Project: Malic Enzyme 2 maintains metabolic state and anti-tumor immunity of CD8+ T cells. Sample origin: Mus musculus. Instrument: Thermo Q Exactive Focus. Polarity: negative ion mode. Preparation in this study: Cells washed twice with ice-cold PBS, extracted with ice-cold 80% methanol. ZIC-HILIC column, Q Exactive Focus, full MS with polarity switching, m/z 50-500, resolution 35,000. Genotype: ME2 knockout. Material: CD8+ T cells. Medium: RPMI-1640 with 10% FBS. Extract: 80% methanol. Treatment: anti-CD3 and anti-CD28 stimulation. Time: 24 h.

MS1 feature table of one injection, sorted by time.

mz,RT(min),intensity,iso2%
592.029,15.29,1.1e6,-
305.039,15.29,8.0e5,-
925.521,15.29,7.5e5,-
412.993,15.29,6.9e5,-
661.970,15.29,6.7e5,-
938.975,15.29,6.2e5,-
942.999,15.29,5.6e5,-
106.784,15.29,5.5e5,-
140.974,15.29,5.3e5,-
144.025,15.29,4.6e5,-
920.549,15.31,2.1e6,-
843.017,15.31,1.3e6,-
908.021,15.31,1.2e6,-
797.544,15.31,1.1e6,-
833.486,15.31,1.1e6,-
673.029,15.31,1.1e6,-
814.497,15.31,1.0e6,-
867.521,15.31,9.7e5,-
751.984,15.31,7.7e5,-
96.757,15.31,7.2e5,-
949.524,15.31,7.0e5,-
304.950,15.31,6.6e5,-
621.026,15.31,5.6e5,-
457.019,15.31,5.2e5,-
468.890,15.31,4.2e5,-
387.043,15.32,2.0e6,-
504.997,15.32,1.6e6,-
469.052,15.32,1.4e6,-
756.498,15.32,1.2e6,-
756.543,15.32,9.0e5,-
948.982,15.32,8.8e5,-
839.047,15.32,7.8e5,-
720.013,15.32,7.8e5,-
306.019,15.32,6.6e5,-
645.518,15.32,5.7e5,-
143.108,15.32,5.4e5,-
643.985,15.32,4.7e5,-
905.012,15.34,1.9e6,-
305.035,15.34,1.8e6,-
973.531,15.34,1.3e6,-
792.485,15.34,1.3e6,-
179.038,15.34,1.2e6,-
551.062,15.34,1.1e6,-
97.672,15.34,1.0e6,-
223.027,15.34,9.6e5,-
669.003,15.34,9.1e5,-
79.560,15.34,7.3e5,-
386.922,15.34,6.3e5,-
345.009,15.34,6.1e5,-
895.020,15.34,6.0e5,-
387.134,15.34,5.7e5,-
620.025,15.36,1.9e6,-
961.003,15.36,1.6e6,-
810.026,15.36,1.3e6,-
141.061,15.36,1.1e6,-
347.021,15.36,7.2e5,-
96.757,15.36,6.4e5,-
846.972,15.36,5.1e5,-
233.155,15.36,3.3e5,-
485.004,15.38,2.2e6,-
744.014,15.38,1.7e6,-
567.007,15.38,1.7e6,-
403.001,15.38,1.7e6,-
649.010,15.38,1.5e6,-
731.014,15.38,1.1e6,-
143.992,15.38,1.1e6,-
836.977,15.38,7.5e5,-
82.004,15.38,7.5e5,-
702.972,15.38,6.8e5,-
802.955,15.38,6.6e5,-
141.030,15.38,6.5e5,-
764.976,15.38,6.1e5,-
830.950,15.38,4.5e5,-
561.982,15.38,4.3e5,-
710.482,15.40,1.7e6,-
586.975,15.40,1.3e6,-
884.958,15.40,1.2e6,-
647.973,15.40,9.4e5,-
590.968,15.40,8.4e5,-
594.991,15.40,8.1e5,-
429.024,15.40,7.7e5,-
672.972,15.40,7.7e5,-
320.998,15.40,7.1e5,-
950.930,15.40,5.3e5,-
902.923,15.40,4.2e5,-
525.942,15.40,3.9e5,-
121.014,15.40,3.1e5,-
598.956,15.42,1.8e6,-
201.021,15.42,1.1e6,-
314.969,15.42,1.1e6,-
720.952,15.42,6.8e5,-
518.968,15.42,4.9e5,-
600.971,15.42,4.9e5,-
120.017,15.42,4.2e5,-
221.031,15.44,1.9e6,-
434.949,15.44,1.1e6,-
516.953,15.44,1.0e6,-
232.966,15.44,9.4e5,-
156.991,15.44,7.3e5,-
638.948,15.44,5.9e5,-
338.999,15.44,5.7e5,-
258.987,15.44,5.5e5,-
556.945,15.44,5.2e5,-
283.029,15.44,3.7e5,-
421.003,15.44,3.7e5,-
486.975,15.44,3.4e5,-
344.959,15.44,3.3e5,-
426.936,15.44,3.2e5,-
504.944,15.44,3.1e5,-
251.962,15.44,3.1e5,-
286.974,15.46,2.3e6,-
204.971,15.46,2.2e6,-
146.966,15.46,1.5e6,-
352.946,15.46,1.0e6,-
392.939,15.46,5.0e5,-
503.960,15.46,4.4e5,-
142.996,15.46,3.2e5,-
527.971,15.46,2.9e5,-
262.956,15.46,2.4e5,-
322.951,15.46,2.1e5,-
177.984,15.46,1.8e5,-
549.954,15.46,1.8e5,-
344.933,15.46,1.7e5,-
270.943,15.48,8.3e5,-
240.948,15.48,5.1e5,-
281.481,15.48,3.1e5,-
402.995,15.48,2.4e5,-
298.932,15.48,2.2e5,-
280.940,15.48,1.3e5,-
140.012,15.48,1.3e5,-
402.012,15.51,4.0e5,-
198.966,15.51,3.9e5,-
100.986,15.51,2.9e5,-
216.929,15.51,2.2e5,-
118.952,15.51,1.8e5,-
612.798,15.51,1.6e5,-
116.929,15.51,1.4e5,-
168.043,15.52,4.9e5,-
144.976,15.52,3.8e5,-
242.080,15.52,3.5e5,-
376.908,15.52,3.3e5,-
278.932,15.52,2.8e5,-
154.062,15.52,2.6e5,-
322.968,15.52,2.5e5,-
416.900,15.52,1.7e5,-
346.912,15.52,1.6e5,-
96.968,15.52,1.5e5,-
214.940,15.52,1.5e5,-
564.792,15.52,1.3e5,-
564.953,15.52,1.3e5,-
310.936,15.54,5.2e5,-
260.893,15.54,2.2e5,-
182.989,15.54,1.9e5,-
306.920,15.54,1.5e5,-
481.978,15.55,6.7e5,-
482.962,15.55,5.9e5,-
256.996,15.55,5.1e5,-
426.023,15.55,2.1e5,-
196.929,15.55,2.0e5,-
396.862,15.55,1.5e5,-
505.990,15.57,5.7e5,-
191.020,15.57,5.4e5,-
188.940,15.57,3.0e5,-
543.966,15.57,2.9e5,-
367.883,15.57,2.0e5,-
347.887,15.57,1.5e5,-
301.484,15.57,1.3e5,-
106.041,15.58,1.1e6,-
442.018,15.58,4.8e5,-
400.869,15.58,4.7e5,-
440.861,15.58,2.0e5,-
109.041,15.58,1.7e5,-
436.845,15.58,1.5e5,-
506.833,15.58,1.4e5,-
271.473,15.60,5.3e5,-
171.139,15.61,1.0e6,-
178.973,15.63,2.1e6,-
521.985,15.63,6.4e5,-
174.947,15.63,4.9e5,-
228.932,15.64,8.3e5,-
162.960,15.64,5.9e5,-
334.897,15.66,5.1e5,-
134.973,15.66,4.6e5,-
268.925,15.66,3.1e5,-
254.962,15.66,1.4e5,-
156.913,15.69,1.7e5,-
76.970,15.71,1.5e6,-
133.014,15.71,1.4e6,-
114.936,15.71,9.5e5,-
224.916,15.72,2.6e5,-
304.901,15.72,1.6e5,-
145.971,15.72,1.4e5,-
264.909,15.74,2.3e5,-
370.874,15.74,1.9e5,-
238.892,15.74,1.4e5,-
312.915,15.75,1.4e5,-
294.904,15.78,3.0e5,-
172.958,15.80,9.8e5,-
159.010,15.81,2.0e5,-
279.233,15.81,1.8e5,-
204.914,15.81,1.4e5,-
106.041,15.83,1.1e6,-
99.007,15.84,1.7e6,-
244.906,15.84,1.6e5,-
116.072,15.87,2.1e5,-
99.007,15.89,1.6e6,-
121.030,15.89,9.1e5,-
134.047,15.89,5.7e5,-
306.077,15.89,1.7e5,-
356.104,15.89,1.5e5,-
296.083,15.90,2.0e5,-
310.878,15.90,1.6e5,-
73.030,15.95,6.4e5,-
202.027,15.97,3.2e5,-
154.948,15.98,4.4e5,-
116.935,16.01,4.0e5,-
566.626,16.01,2.6e5,-
121.030,16.03,8.4e5,-
202.988,16.03,8.1e5,-
114.936,16.04,8.1e5,-
146.966,16.04,7.2e5,-
567.128,16.06,1.5e5,-
133.014,16.07,1.5e6,-
172.958,16.09,1.1e6,-
106.041,16.10,4.8e5,-
202.988,16.12,7.9e5,-
200.955,16.12,3.2e5,-
133.014,16.14,1.5e6,-
146.966,16.14,7.7e5,-
202.027,16.14,3.9e5,-
115.040,16.17,6.1e5,-
201.021,16.17,4.3e5,-
141.022,16.20,1.6e5,-
179.038,16.21,2.4e5,-
279.923,16.21,1.7e5,-
172.958,16.23,1.0e6,-
146.966,16.23,8.0e5,-
121.030,16.27,9.1e5,-
222.915,16.27,1.6e5,-
338.990,16.27,1.4e5,-
191.020,16.29,7.5e5,-
138.020,16.29,4.8e5,-
129.056,16.29,3.5e5,-
132.982,16.30,5.8e5,-
99.007,16.32,1.1e6,-
121.030,16.32,9.7e5,-
96.960,16.32,2.8e5,-
133.014,16.33,1.4e6,-
178.973,16.35,9.7e5,-
217.009,16.35,1.4e5,-
83.025,16.36,1.1e6,-
346.929,16.36,1.4e5,-
304.919,16.38,1.3e5,-
115.040,16.39,6.6e5,-
238.911,16.39,1.4e5,-
280.957,16.42,2.0e5,-
280.874,16.42,1.3e5,-
127.002,16.44,9.2e5,-
625.188,16.44,8.1e5,-
121.030,16.45,9.4e5,-
276.941,16.45,3.6e5,-
279.922,16.45,2.2e5,-
264.947,16.45,2.1e5,-
328.880,16.45,1.8e5,-
194.938,16.45,1.8e5,-
240.965,16.45,1.5e5,-
75.009,16.47,4.9e5,-
121.030,16.52,9.6e5,-
132.982,16.52,6.4e5,-
202.988,16.53,1.1e6,-
106.041,16.55,1.5e6,-
109.041,16.55,3.1e5,-
91.030,16.55,1.4e5,-
172.958,16.56,1.2e6,-
130.088,16.56,4.4e5,-
99.007,16.58,9.4e5,-
72.993,16.58,2.7e5,-
133.014,16.62,1.4e6,-
172.958,16.62,1.1e6,-
121.030,16.62,1.0e6,-
114.936,16.62,5.7e5,-
262.908,16.62,1.7e5,-
236.949,16.64,2.0e5,-
254.959,16.65,2.5e5,-
115.040,16.68,8.5e5,-
216.997,16.68,1.5e5,-
202.027,16.71,4.4e5,-
115.004,16.71,2.8e5,-
132.982,16.73,6.7e5,-
88.988,16.74,1.9e5,-
111.009,16.76,2.2e5,-
217.010,16.76,1.5e5,-
219.008,16.77,2.8e5,-
535.648,16.80,1.6e5,-
133.014,16.82,1.3e6,-
142.021,16.82,6.8e5,-
90.972,16.82,2.2e5,-
191.020,16.85,1.1e6,-
73.030,16.85,6.8e5,-
216.999,16.85,3.7e5,-
88.041,16.85,1.5e5,-
216.997,16.85,1.4e5,-
106.041,16.87,1.6e6,-
133.014,16.87,1.5e6,-
121.030,16.87,1.1e6,-
220.996,16.87,4.4e5,-
109.041,16.87,3.1e5,-
218.007,16.88,1.2e6,-
202.027,16.90,5.4e5,-
217.009,16.91,1.5e5,-
160.977,16.93,1.5e5,-
132.086,16.94,1.8e5,-
216.061,16.99,1.8e5,-
285.155,16.99,1.5e5,-
171.075,16.99,1.4e5,-
76.970,17.00,1.3e6,-
115.040,17.00,7.2e5,-
155.002,17.00,5.8e5,-
213.086,17.00,5.4e5,-
251.042,17.00,1.5e5,-
289.072,17.00,1.4e5,-
159.015,17.02,1.9e5,-
202.988,17.05,1.1e6,-
178.984,17.05,1.6e5,-
133.014,17.06,1.0e6,-
202.027,17.06,5.0e5,-
115.040,17.08,6.8e5,-
198.918,17.08,2.2e5,-
76.970,17.14,1.3e6,-
141.021,17.15,1.3e5,-
146.966,17.17,7.3e5,-
178.984,17.18,1.3e5,-
76.970,17.20,1.4e6,-
121.030,17.25,1.0e6,-
154.948,17.25,6.9e5,-
131.083,17.28,1.1e6,-
216.997,17.29,1.4e5,-
121.030,17.32,1.0e6,-
106.041,17.34,1.2e6,-
83.025,17.34,9.2e5,-
179.038,17.34,2.9e5,-
109.041,17.34,2.6e5,-
91.030,17.34,1.8e5,-
146.966,17.35,8.4e5,-
78.959,17.38,2.2e6,-
132.982,17.38,5.9e5,-
166.984,17.38,4.1e5,-
250.055,17.38,2.7e5,-
178.984,17.38,1.6e5,-
76.970,17.40,1.5e6,-
91.030,17.40,1.7e5,-
121.030,17.44,9.7e5,-
155.002,17.44,6.1e5,-
138.020,17.46,4.7e5,-
198.918,17.46,2.0e5,-
78.959,17.49,2.0e6,-
76.970,17.49,1.6e6,-
73.030,17.49,6.2e5,-
106.041,17.50,8.7e5,-
179.038,17.50,2.4e5,-
115.040,17.55,7.5e5,-
171.103,17.55,6.5e5,-
202.027,17.55,4.3e5,-
78.959,17.57,2.0e6,-
154.948,17.57,8.5e5,-
279.923,17.57,1.8e5,-
76.970,17.58,1.5e6,-
255.108,17.58,8.6e5,-
155.002,17.58,6.3e5,-
195.087,17.58,6.0e5,-
73.030,17.58,6.0e5,-
277.090,17.58,1.7e5,-
293.064,17.60,2.6e5,-
301.051,17.60,2.3e5,-
174.102,17.60,2.2e5,-
331.094,17.60,1.9e5,-
271.073,17.60,1.4e5,-
145.099,17.61,1.3e6,-
115.040,17.61,7.1e5,-
156.078,17.61,3.6e5,-
235.079,17.61,2.5e5,-
369.199,17.61,1.4e5,-
196.995,17.63,1.2e6,-
213.186,17.63,2.5e5,-
258.082,17.63,1.6e5,-
155.002,17.64,6.7e5,-
166.984,17.64,4.8e5,-
178.060,17.64,4.0e5,-
154.948,17.66,8.3e5,-
143.108,17.66,4.2e5,-
278.001,17.66,2.2e5,-
145.099,17.67,1.9e6,-
76.970,17.67,1.6e6,-
121.030,17.67,1.0e6,-
106.041,17.70,6.9e5,-
155.002,17.72,6.0e5,-
227.102,17.72,2.8e5,-
155.002,17.76,6.3e5,-
76.970,17.78,1.6e6,-
145.099,17.78,1.4e6,-
